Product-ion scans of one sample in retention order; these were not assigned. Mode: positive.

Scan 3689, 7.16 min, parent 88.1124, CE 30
70.066, 100; 72.999, 9; 56.050, 4; 72.045, 4

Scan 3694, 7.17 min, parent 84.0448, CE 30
84.045, 100; 56.050, 22; 55.055, 6; 70.071, 3; 56.966, 1

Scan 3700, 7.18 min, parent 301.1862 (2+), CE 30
86.097, 100; 359.239, 97; 197.128, 84; 246.157, 45; 288.202, 31; 129.066, 29; 84.045, 24; 157.134, 20; 185.128, 18; 211.119, 17; 360.243, 15; 215.139, 15; 189.124, 12; 112.087, 10; 198.132, 9; 228.144, 9; 70.066, 8; 57.071, 8; 452.266, 7; 132.102, 7; 102.055, 7; 71.086, 7; 272.852, 6; 271.176, 6; 254.846, 6; 70.494, 6; 115.087, 5; 75.027, 5

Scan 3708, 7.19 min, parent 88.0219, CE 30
70.066, 100; 72.999, 8; 69.071, 7

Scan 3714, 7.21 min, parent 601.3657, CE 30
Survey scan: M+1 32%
488.280, 100; 211.119, 26; 215.139, 17; 489.285, 15; 243.134, 14; 70.066, 14; 271.176, 13; 583.353, 13; 470.282, 11; 472.329, 10; 229.131, 8; 530.210, 7; 296.159, 7; 342.213, 7; 359.239, 7; 449.875, 7; 304.742, 7; 525.026, 6; 104.993, 6

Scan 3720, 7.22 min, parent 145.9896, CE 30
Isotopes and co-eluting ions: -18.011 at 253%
118.968, 100; 76.338, 75; 87.783, 72; 80.304, 68; 58.890, 66; 57.830, 65

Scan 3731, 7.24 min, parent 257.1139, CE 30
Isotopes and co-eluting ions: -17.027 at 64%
257.114, 100; 113.060, 2; 57.071, 2; 229.930, 1; 162.898, 1; 83.086, 1; 58.066, 1; 81.071, 1; 161.097, 1; 99.044, 1; 123.080, 1; 140.143, 1; 223.095, 1; 57.903, 1; 63.898, 1; 89.061, 1; 68.910, 1

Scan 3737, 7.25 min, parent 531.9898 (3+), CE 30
136.076, 100; 129.102, 87; 223.108, 81; 157.134, 57; 185.129, 47; 268.164, 47; 932.693, 44; 1552.658, 44; 199.242, 37; 162.870, 35

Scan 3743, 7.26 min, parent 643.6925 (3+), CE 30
225.097, 100; 1050.510, 42; 1162.607, 36; 1049.509, 34; 721.902, 31; 186.124, 26; 778.917, 25; 290.160, 24; 173.129, 23; 1036.918, 23; 302.160, 21; 1859.022, 20; 523.296, 20; 158.246, 18; 245.186, 18; 243.145, 17; 344.440, 16

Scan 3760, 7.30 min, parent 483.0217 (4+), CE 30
225.100, 100; 186.124, 82; 395.203, 55; 523.307, 47; 736.373, 44; 1050.510, 43; 581.806, 43; 389.054, 42; 216.133, 40; 151.024, 33; 839.308, 33; 170.844, 30

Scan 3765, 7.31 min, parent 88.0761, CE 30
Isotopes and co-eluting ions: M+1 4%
88.076, 100; 70.066, 24; 72.999, 2; 56.050, 1

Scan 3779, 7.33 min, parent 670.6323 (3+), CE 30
148.060, 100; 233.097, 94; 258.110, 79; 241.083, 71; 259.092, 64; 261.090, 58; 376.117, 53; 1114.522, 43; 687.802, 42; 1769.916, 42; 737.340, 42; 1333.010, 40; 794.359, 40; 462.279, 35; 718.821, 35; 203.365, 31; 151.368, 30; 195.715, 29

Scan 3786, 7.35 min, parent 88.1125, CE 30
70.066, 100; 72.999, 8; 56.050, 4

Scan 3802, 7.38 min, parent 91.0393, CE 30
72.082, 100; 59.031, 38; 70.891, 28; 77.041, 16; 73.046, 15; 70.066, 10; 65.039, 9

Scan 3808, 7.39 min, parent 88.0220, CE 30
70.066, 100; 72.999, 11; 69.071, 6; 56.050, 4

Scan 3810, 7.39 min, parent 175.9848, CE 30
88.022, 100; 130.033, 85; 114.957, 28; 117.980, 21; 115.964, 14; 116.972, 12; 132.967, 11; 161.969, 9; 131.036, 6; 143.959, 6; 84.960, 5; 89.025, 4

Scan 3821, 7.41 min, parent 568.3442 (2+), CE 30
86.097, 100; 445.287, 26; 199.181, 22; 691.396, 14; 219.135, 13; 445.785, 12; 804.477, 11; 129.102, 11; 917.562, 11; 889.540, 7; 459.287, 7; 805.474, 7; 786.456, 6; 501.829, 6; 436.281, 5; 239.114, 5; 474.322, 5; 227.177, 5; 106.051, 4; 402.739, 4; 918.538, 4; 84.081, 4; 459.773, 4

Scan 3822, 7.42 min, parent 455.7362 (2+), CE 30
129.102, 100; 84.081, 73; 226.154, 29; 70.066, 24; 391.232, 17; 120.081, 14; 166.087, 13; 520.247, 12; 294.182, 11; 117.074, 8; 231.151, 7; 405.218, 6; 71.086, 6; 392.144, 6; 227.157, 5; 399.205, 5; 130.106, 5; 503.207, 5; 357.354, 5; 131.090, 5; 283.282, 5; 223.108, 4; 474.234, 4; 276.170, 4

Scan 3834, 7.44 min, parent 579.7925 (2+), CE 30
120.081, 100; 233.164, 73; 86.097, 46; 129.102, 34; 237.135, 28; 898.412, 21; 671.271, 19; 245.077, 19; 409.177, 13; 636.341, 12; 83.131, 12; 134.046, 11; 365.235, 11; 1096.190, 10; 402.264, 9; 177.593, 9; 255.120, 9; 131.426, 8; 119.523, 8; 95.758, 8; 85.102, 8

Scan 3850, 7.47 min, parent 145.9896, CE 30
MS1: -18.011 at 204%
70.393, 100; 97.727, 42

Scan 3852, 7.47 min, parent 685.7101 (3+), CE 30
911.999, 100; 912.494, 87; 912.991, 42; 797.451, 27; 797.962, 22; 455.192, 20; 913.490, 17; 199.181, 14; 570.849, 14; 790.403, 13; 798.922, 12; 676.397, 12; 854.975, 11; 676.898, 11; 438.162, 10; 733.425, 10; 783.951, 10; 230.078, 9; 742.437, 9; 571.808, 9; 571.341, 9; 903.465, 8; 855.473, 8; 741.938, 8; 876.007, 7; 226.118, 7; 904.496, 7; 846.947, 7

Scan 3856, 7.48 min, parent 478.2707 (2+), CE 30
120.081, 100; 492.295, 64; 129.102, 58; 707.429, 54; 176.107, 44; 221.129, 31; 620.388, 23; 808.463, 17; 175.118, 16; 708.407, 16; 231.111, 14; 404.739, 13; 216.136, 13; 354.216, 12; 493.303, 11; 690.392, 11; 70.066, 10; 310.696, 9; 84.081, 9; 302.185, 7; 70.938, 7; 809.456, 7; 121.085, 6; 621.385, 6; 709.427, 6; 249.121, 6; 405.242, 5; 890.698, 5

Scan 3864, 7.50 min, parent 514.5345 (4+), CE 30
684.902, 100; 685.411, 100; 437.242, 48; 628.363, 46; 184.072, 44; 685.907, 35; 628.871, 28; 428.193, 26; 1964.329, 19; 741.938, 19; 1119.373, 18; 676.397, 18; 1656.979, 17; 199.181, 17; 355.332, 15; 180.079, 15; 383.852, 15; 355.783, 15; 214.288, 15; 327.947, 13; 206.915, 13; 187.524, 13; 187.254, 13

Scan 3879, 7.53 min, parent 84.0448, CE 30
84.045, 100; 56.050, 20; 55.055, 7; 56.966, 2; 71.952, 1

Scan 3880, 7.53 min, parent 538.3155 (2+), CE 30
120.081, 100; 129.102, 50; 186.124, 28; 84.081, 21; 267.180, 16; 177.102, 15; 228.622, 14; 218.071, 12; 409.814, 11; 159.211, 11; 143.879, 11; 1018.576, 11; 85.747, 11; 129.568, 10; 86.993, 10; 86.008, 9

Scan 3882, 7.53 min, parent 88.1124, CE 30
70.066, 100; 72.999, 9; 72.045, 5; 56.050, 4

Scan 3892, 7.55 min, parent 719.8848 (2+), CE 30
288.118, 100; 1123.671, 81; 185.164, 64; 798.416, 57; 1226.629, 45; 1124.663, 42; 213.087, 35; 1151.674, 32; 799.420, 30; 1112.549, 27; 1227.584, 23; 1011.521, 20; 216.096, 18; 245.077, 16; 289.123, 15; 945.439, 15; 723.376, 15; 944.447, 15; 1209.591, 13; 939.484, 13; 898.464, 13; 911.503, 12; 1152.633, 12; 1113.570, 12; 897.468, 11; 1012.529, 10; 1325.655, 10; 1052.580, 10

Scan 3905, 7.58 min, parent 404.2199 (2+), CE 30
336.207, 100; 70.066, 86; 318.194, 82; 86.097, 70; 237.134, 62; 84.045, 54; 71.086, 44; 132.102, 39; 209.140, 33; 57.071, 31; 101.071, 27; 197.128, 26; 110.072, 26; 117.074, 25; 75.027, 21; 243.134, 20; 548.283, 17; 337.207, 15; 72.540, 14; 97.029, 13; 247.098, 13; 213.088, 13; 85.102, 13; 61.573, 12; 241.083, 11; 299.061, 11; 269.096, 11; 745.246, 11

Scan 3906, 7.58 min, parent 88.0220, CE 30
70.066, 100; 72.999, 7; 69.071, 7

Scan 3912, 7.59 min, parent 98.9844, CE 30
98.985, 100; 71.050, 2; 55.055, 2; 82.030, 1; 70.066, 1; 58.066, 1; 81.034, 1; 57.035, 1

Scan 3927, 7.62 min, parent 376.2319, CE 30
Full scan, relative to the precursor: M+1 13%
169.087, 100; 234.616, 68; 227.864, 61; 61.584, 60; 86.776, 60; 91.528, 57; 148.982, 55

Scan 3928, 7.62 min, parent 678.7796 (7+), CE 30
722.876, 100; 723.371, 51; 585.254, 48; 723.874, 31; 916.377, 26; 714.363, 26; 716.287, 23; 403.229, 22; 787.335, 20; 656.365, 20; 543.276, 18; 355.160, 18; 774.155, 18; 1239.624, 18; 649.843, 18; 685.361, 17; 1042.514, 16; 386.202, 16; 676.597, 16; 901.793, 16; 770.410, 15; 652.348, 15; 986.487, 15; 337.154, 15; 442.226, 15; 785.410, 14; 763.420, 14; 724.373, 14

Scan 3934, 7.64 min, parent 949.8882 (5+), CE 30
1444.727, 100; 1445.714, 73; 1094.573, 44; 1101.580, 43; 826.672, 41; 826.432, 39; 1101.921, 35; 1446.760, 34; 722.874, 33; 789.366, 32; 798.171, 31; 1170.612, 31; 977.525, 30; 1003.517, 30; 1298.657, 30; 819.440, 30; 1094.813, 30; 819.928, 29; 403.228, 29; 355.160, 29; 1465.788, 28; 1025.509, 28; 1466.267, 27; 798.403, 27; 723.372, 26; 1031.868, 26; 819.679, 25; 1369.698, 25

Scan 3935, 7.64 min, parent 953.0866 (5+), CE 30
1444.728, 100; 1445.711, 60; 1369.717, 38; 830.428, 35; 1170.606, 34; 1098.568, 33; 722.873, 31; 1107.258, 31; 403.229, 29; 982.853, 29; 949.893, 28; 1036.538, 28; 1106.903, 26; 826.427, 26; 823.932, 26; 1446.759, 25; 789.392, 24; 1098.810, 24; 723.375, 24; 1031.524, 21; 1042.514, 21; 1298.653, 21; 1075.556, 21; 685.855, 20; 760.070, 20; 355.160, 19; 778.154, 19; 924.481, 18

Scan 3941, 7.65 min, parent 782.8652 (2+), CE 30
813.421, 100; 1170.536, 96; 585.295, 90; 985.459, 75; 136.075, 59; 1241.613, 53; 1171.527, 47; 698.389, 43; 262.072, 42; 986.463, 40; 279.095, 39; 1142.553, 37; 1042.486, 35; 296.123, 32; 814.407, 31; 1242.610, 26; 586.304, 25; 182.082, 21; 173.055, 21; 214.118, 19; 1143.556, 19; 870.427, 19; 237.086, 19; 699.392, 18; 186.088, 18; 470.272, 16; 250.120, 15; 1043.473, 15

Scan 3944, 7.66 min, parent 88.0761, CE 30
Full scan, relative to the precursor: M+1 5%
88.076, 100; 70.066, 24; 72.999, 2; 69.071, 1; 56.050, 1

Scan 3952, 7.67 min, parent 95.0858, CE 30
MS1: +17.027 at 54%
95.086, 100; 67.055, 81; 55.055, 17; 53.039, 11; 64.085, 9

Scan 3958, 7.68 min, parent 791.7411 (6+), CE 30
722.873, 100; 723.375, 70; 723.870, 47; 827.938, 42; 916.371, 41; 901.463, 37; 769.407, 36; 789.367, 36; 1042.505, 34; 907.805, 33; 355.159, 32; 1444.734, 32; 769.638, 32; 714.358, 32; 1003.508, 32; 773.909, 32; 828.435, 31; 774.146, 31; 403.228, 31; 1025.517, 27; 785.410, 27; 769.903, 27; 1445.715, 27; 773.645, 27; 787.334, 26; 1239.127, 26; 656.365, 25; 1171.606, 25

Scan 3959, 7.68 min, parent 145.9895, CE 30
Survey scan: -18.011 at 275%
102.082, 100; 118.968, 89; 111.044, 77; 134.976, 67

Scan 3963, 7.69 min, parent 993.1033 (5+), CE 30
1660.823, 100; 1555.738, 72; 1661.787, 69; 1148.598, 63; 1161.066, 61; 1239.624, 59; 819.687, 58; 3012.078, 54; 1086.784, 54; 1054.558, 50; 1051.835, 49; 355.160, 46; 646.712, 45

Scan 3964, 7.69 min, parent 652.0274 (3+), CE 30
684.900, 100; 685.410, 68; 685.906, 26; 571.821, 14; 912.495, 13; 648.917, 11; 797.468, 11; 570.849, 10; 797.960, 10; 911.999, 8; 676.397, 8; 628.363, 8; 226.118, 7; 783.452, 7; 783.972, 7; 572.327, 7; 628.871, 7; 247.127, 7; 199.181, 6; 676.881, 6; 230.078, 6; 912.992, 5; 571.341, 5; 741.938, 5; 741.402, 5; 733.934, 5; 494.959, 5; 854.975, 4

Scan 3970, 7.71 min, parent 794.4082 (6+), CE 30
722.877, 100; 685.361, 85; 773.910, 80; 723.375, 71; 789.371, 67; 729.877, 59; 777.907, 58; 714.363, 56; 827.939, 55; 649.843, 54; 1042.514, 54; 907.807, 49; 1003.514, 48; 825.932, 48; 1298.653, 48; 786.413, 46; 950.810, 44; 912.495, 41; 834.943, 41; 777.640, 41; 585.255, 41; 650.330, 41; 835.446, 39; 786.162, 39; 1170.618, 39; 830.453, 38; 828.459, 37; 956.144, 36

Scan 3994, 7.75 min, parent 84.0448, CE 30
84.045, 100; 56.050, 22; 55.055, 8; 56.966, 2; 71.988, 2

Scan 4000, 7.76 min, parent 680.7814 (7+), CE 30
730.383, 100; 585.251, 98; 729.881, 82; 721.369, 62; 730.885, 57; 649.839, 55; 785.410, 43; 656.349, 39; 916.377, 38; 769.397, 35; 442.226, 35; 773.890, 34; 417.247, 34; 685.361, 34; 907.470, 34; 716.305, 33; 355.160, 32; 543.276, 31; 901.459, 30; 721.883, 28; 1042.514, 28; 368.192, 28; 544.214, 27; 635.337, 27; 650.346, 27; 767.397, 26; 640.840, 25; 722.877, 25

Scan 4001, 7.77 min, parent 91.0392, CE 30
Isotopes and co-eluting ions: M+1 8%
72.082, 100; 59.031, 53; 73.046, 30; 77.041, 30; 58.034, 11; 63.019, 10

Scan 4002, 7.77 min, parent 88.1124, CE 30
70.066, 100; 72.999, 9; 56.050, 5

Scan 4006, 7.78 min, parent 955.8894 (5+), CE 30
1458.735, 100; 1459.754, 82; 830.429, 64; 823.439, 50; 998.527, 47; 1106.554, 46; 1369.709, 45; 1370.719, 44; 1170.580, 43; 913.463, 40; 729.877, 40; 1057.552, 38; 940.988, 36; 355.160, 35; 585.255, 35; 999.516, 35; 826.180, 34; 941.481, 34; 1042.514, 34; 1106.903, 33; 417.247, 33; 1460.743, 32; 777.907, 32; 1097.567, 31; 1280.644, 31; 803.396, 31; 1030.864, 30; 1107.917, 30

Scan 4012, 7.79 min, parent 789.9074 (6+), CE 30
787.898, 100; 788.401, 85; 886.370, 63; 905.419, 42; 934.990, 33; 887.368, 32; 1248.609, 31; 1119.548, 30; 935.260, 28; 917.479, 27; 776.385, 27; 519.287, 27; 935.503, 24; 569.258, 22; 906.425, 21; 1249.620, 21; 1574.831, 21; 773.316, 20; 952.000, 20; 648.334, 19; 530.195, 19; 1018.509, 18; 844.448, 17; 1575.854, 16; 952.506, 15; 934.746, 15; 917.245, 15; 777.391, 14

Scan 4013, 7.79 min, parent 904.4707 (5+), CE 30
1041.812, 100; 1358.718, 85; 1042.067, 67; 1359.714, 61; 1041.557, 54; 1032.526, 53; 1042.290, 48; 679.861, 46; 680.366, 43; 886.370, 34; 689.356, 34; 1174.655, 31; 1033.535, 31; 1174.329, 31; 1041.302, 28; 901.279, 28; 802.444, 25; 1150.964, 25; 1360.713, 24; 1202.631, 22; 1042.546, 21; 1150.630, 21; 1037.551, 19; 1037.298, 19; 901.690, 19; 1403.248, 18; 1034.570, 18; 901.459, 17

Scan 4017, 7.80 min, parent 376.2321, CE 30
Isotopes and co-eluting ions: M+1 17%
169.087, 100; 64.971, 41; 182.150, 36; 189.954, 34; 211.793, 34; 219.974, 34; 312.942, 33; 325.015, 32; 221.968, 32; 175.928, 31

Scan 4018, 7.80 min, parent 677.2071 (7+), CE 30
787.899, 100; 788.402, 78; 886.370, 57; 905.422, 52; 569.260, 49; 788.904, 41; 1119.549, 32; 1248.611, 31; 776.388, 31; 519.287, 30; 648.334, 27; 773.319, 26; 525.606, 24; 688.863, 24; 530.194, 23; 887.362, 23; 779.389, 22; 1018.511, 21; 1249.618, 18; 952.507, 18; 739.384, 17; 906.422, 17; 757.312, 17; 689.354, 16; 1120.579, 16; 778.888, 16; 391.193, 16; 327.205, 15

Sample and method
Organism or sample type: Homo sapiens
Acquired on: Agilent 6545 QTOF
Preparation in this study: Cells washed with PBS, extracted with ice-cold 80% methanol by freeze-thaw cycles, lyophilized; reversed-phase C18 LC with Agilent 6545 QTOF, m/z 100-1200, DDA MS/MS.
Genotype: control (empty vector)
Extract: 80% methanol
Strain: MDA-MB-231
Material: breast cancer cells
Sample: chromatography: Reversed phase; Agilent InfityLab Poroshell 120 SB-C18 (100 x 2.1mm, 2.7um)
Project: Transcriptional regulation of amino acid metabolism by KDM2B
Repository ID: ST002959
